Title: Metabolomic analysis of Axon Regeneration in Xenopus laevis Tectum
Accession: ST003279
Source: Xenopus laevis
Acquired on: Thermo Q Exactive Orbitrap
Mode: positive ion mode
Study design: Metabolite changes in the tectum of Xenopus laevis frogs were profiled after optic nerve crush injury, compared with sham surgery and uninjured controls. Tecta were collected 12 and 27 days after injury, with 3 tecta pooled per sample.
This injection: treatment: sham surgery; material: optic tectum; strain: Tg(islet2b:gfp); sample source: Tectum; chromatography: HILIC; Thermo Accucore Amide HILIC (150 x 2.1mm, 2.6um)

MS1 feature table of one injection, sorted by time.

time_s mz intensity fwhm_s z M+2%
83 729.417 4.7e5 3 - -
83 327.073 4.7e5 4 - -
83 302.284 4.7e5 3 - -
83 272.294 4.6e5 3 - -
83 434.266 4.5e5 3 - -
83 680.479 4.5e5 4 1 -
83 140.068 4.5e5 3 - -
83 414.336 4.4e5 4 - -
83 186.185 4.4e5 3 - -
83 71.082 4.4e5 3 - -
83 195.149 4.4e5 3 - -
83 545.244 4.4e5 7 - -
83 458.144 4.3e5 4 - -
83 445.312 4.3e5 3 - -
83 150.127 4.3e5 3 - -
83 630.477 4.3e5 3 - -
83 254.284 4.3e5 3 - -
83 698.534 4.2e5 4 1 -
83 505.312 4.2e5 5 - -
83 460.310 4.2e5 3 - -
83 659.352 4.2e5 3 - -
83 401.286 4.2e5 7 - -
83 461.348 4.1e5 3 - -
83 644.493 4.1e5 4 - -
83 158.154 4.0e5 3 - -
83 242.247 4.0e5 4 - -
83 625.391 4.0e5 3 - -
83 122.096 4.0e5 3 - -
83 786.475 3.9e5 3 - -
83 459.307 3.9e5 3 - -
83 489.318 3.9e5 7 - -
83 503.354 3.9e5 3 - -
83 526.357 3.7e5 3 - -
83 416.227 3.7e5 4 - -
83 773.443 3.7e5 3 - -
83 155.154 3.6e5 5 - -
83 224.185 3.6e5 5 - -
83 658.508 3.6e5 3 - -
83 114.128 3.6e5 3 - -
83 414.214 3.6e5 3 - -
